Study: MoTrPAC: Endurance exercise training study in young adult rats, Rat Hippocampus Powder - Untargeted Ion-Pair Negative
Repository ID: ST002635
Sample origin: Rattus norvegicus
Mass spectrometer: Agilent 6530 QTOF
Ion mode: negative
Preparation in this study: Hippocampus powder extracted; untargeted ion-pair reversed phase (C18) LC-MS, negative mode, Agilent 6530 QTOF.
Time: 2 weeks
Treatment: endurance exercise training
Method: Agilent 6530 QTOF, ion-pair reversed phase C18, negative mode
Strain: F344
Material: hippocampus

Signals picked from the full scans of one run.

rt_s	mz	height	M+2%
850	1125.050	1.7e3	-
850	1169.054	1.6e3	-
850	1120.057	1.6e3	-
850	1079.048	1.5e3	-
850	1140.072	1.5e3	-
850	1116.064	1.4e3	-
850	1094.071	1.4e3	-
850	1058.058	1.4e3	-
850	1176.072	1.4e3	-
850	1047.042	1.4e3	-
850	1062.063	1.3e3	-
850	997.033	1.2e3	-
850	991.044	1.2e3	-
850	1084.063	1.1e3	-
850	927.032	1.1e3	-
850	1000.052	1.1e3	-
851	1123.030	2.4e3	-
851	1129.052	2.0e3	-
851	1105.046	1.6e3	-
851	1141.045	1.6e3	-
851	1104.062	1.6e3	-
851	1109.048	1.6e3	-
851	1107.053	1.6e3	-
851	1060.051	1.5e3	-
851	1013.031	1.5e3	-
851	1134.063	1.4e3	-
851	1066.057	1.3e3	-
851	973.045	1.3e3	-
851	1029.042	1.3e3	-
851	1037.035	1.2e3	-
851	1174.052	1.2e3	-
851	1030.064	1.2e3	-
851	512.308	1.2e3	-
851	941.055	9.3e2	-
851	994.053	9.3e2	-
851	390.312	9.2e2	-
852	1171.054	1.9e3	101
852	1101.044	1.8e3	-
852	1195.062	1.8e3	-
852	1139.050	1.8e3	-
852	1147.053	1.8e3	-
852	1135.053	1.8e3	-
852	1121.047	1.6e3	-
852	1131.062	1.6e3	-
852	1082.066	1.5e3	-
852	1050.035	1.4e3	-
852	1008.059	1.4e3	-
852	1138.062	1.3e3	-
852	1022.055	1.3e3	-
852	996.043	1.3e3	-
852	1014.064	1.3e3	-
852	992.043	1.2e3	-
852	498.295	1.2e3	-
852	880.043	9.3e2	-
854	1183.054	2.1e3	84
854	468.285	2.0e3	-
854	1117.048	2.0e3	-
854	1163.052	2.0e3	-
854	1156.064	1.7e3	-
854	1126.056	1.7e3	-
854	1175.060	1.6e3	-
854	824.373	1.6e3	-
854	1150.070	1.4e3	-
854	494.330	1.4e3	-
854	1012.050	1.3e3	-
854	1108.060	1.3e3	-
854	739.397	1.2e3	-
854	998.047	1.1e3	-
854	968.045	1.1e3	-
854	516.255	1.1e3	-
854	960.061	9.6e2	-
855	471.249	4.4e3	-
855	980.990	4.3e3	-
855	401.886	2.4e3	-
855	1085.008	2.1e3	-
855	1101.010	1.8e3	-
855	603.353	1.8e3	-
855	984.978	1.7e3	-
855	1151.026	1.6e3	-
855	1035.005	1.6e3	-
855	1145.023	1.6e3	-
855	1056.020	1.5e3	-
855	1010.010	1.5e3	-
855	1158.036	1.5e3	-
855	469.014	1.4e3	-
855	868.035	1.4e3	-
855	997.004	1.4e3	-
855	1018.016	1.3e3	-
855	1055.002	1.3e3	-
855	1031.004	1.2e3	-
855	954.020	1.2e3	-
855	928.012	1.1e3	-
855	968.999	1.1e3	-
855	540.357	1.0e3	-
856	484.276	3.6e3	-
856	1179.053	2.0e3	-
856	1143.056	2.0e3	-
856	1197.059	1.9e3	-
856	1182.072	1.9e3	-
856	1102.061	1.8e3	-
856	1148.066	1.7e3	-
856	1085.045	1.7e3	-
856	1106.060	1.6e3	-
856	1065.039	1.6e3	-
856	1041.037	1.6e3	-
856	1020.047	1.6e3	-
856	1132.062	1.6e3	-
856	1036.057	1.5e3	-
856	1054.046	1.5e3	-
856	1080.066	1.5e3	-
856	434.287	1.5e3	-
856	546.263	1.5e3	-
856	1077.046	1.4e3	-
856	1186.088	1.4e3	-
856	481.301	1.2e3	-
856	586.327	1.1e3	-
857	826.761	4.0e3	-
857	467.274	3.7e3	-
857	571.835	2.7e3	-
857	1187.016	1.9e3	-
857	1185.015	1.8e3	-
857	434.276	1.8e3	-
857	486.862	1.8e3	-
857	1164.023	1.8e3	-
857	1083.008	1.7e3	-
857	1191.019	1.7e3	-
857	1173.014	1.7e3	-
857	1160.016	1.6e3	-
857	407.253	1.6e3	-
857	1081.006	1.6e3	-
857	1049.006	1.5e3	-
857	1043.004	1.5e3	-
857	1121.005	1.4e3	-
857	327.186	1.4e3	-
857	1029.004	1.4e3	-
857	1021.010	1.3e3	-
857	912.009	1.1e3	-
857	934.995	1.1e3	-
857	955.007	9.7e2	-
858	130.941	2.3e3	-
858	1110.028	2.1e3	81
858	1146.026	1.9e3	-
858	1133.019	1.8e3	-
858	1139.012	1.8e3	-
858	1098.036	1.7e3	-
858	1052.020	1.7e3	-
858	1120.027	1.6e3	-
858	1091.013	1.6e3	-
858	1051.006	1.6e3	-
858	231.937	1.6e3	-
858	1106.022	1.6e3	-
858	1094.025	1.5e3	-
858	1095.006	1.5e3	-
858	1163.020	1.5e3	-
858	1086.018	1.4e3	-
858	1115.022	1.4e3	-
858	1007.011	1.3e3	-
858	957.003	1.2e3	-
858	952.008	1.2e3	-
858	112.982	1.1e3	-
858	1033.003	1.1e3	-
858	891.993	1.0e3	-
858	934.014	9.6e2	-
858	967.013	9.3e2	-
859	976.040	1.6e3	-
859	1044.055	1.5e3	-
859	910.993	1.1e3	-
859	962.029	1.1e3	-
859	975.032	1.0e3	-
859	964.034	9.6e2	-
860	1181.019	2.1e3	-
860	1128.016	1.9e3	-
860	1060.022	1.8e3	-
860	990.013	1.7e3	-
860	1167.017	1.7e3	-
860	1076.023	1.6e3	-
860	1071.009	1.5e3	-
860	1014.015	1.5e3	-
860	1155.016	1.5e3	-
860	1103.016	1.5e3	-
860	1012.997	1.5e3	-
860	1050.017	1.5e3	-
860	1022.017	1.4e3	-
860	1063.016	1.3e3	-
860	942.016	1.1e3	-
860	972.005	1.1e3	-
860	936.017	1.0e3	-
860	922.999	1.0e3	-
861	859.967	3.9e3	-
861	1040.014	2.1e3	-
861	1194.023	2.0e3	-
861	1138.028	2.0e3	-
861	1114.894	1.9e3	-
861	1100.027	1.9e3	-
861	1128.033	1.9e3	-
861	1034.018	1.8e3	-
861	1130.022	1.8e3	-
861	1192.025	1.7e3	-
861	1150.026	1.7e3	-
861	1160.038	1.5e3	-
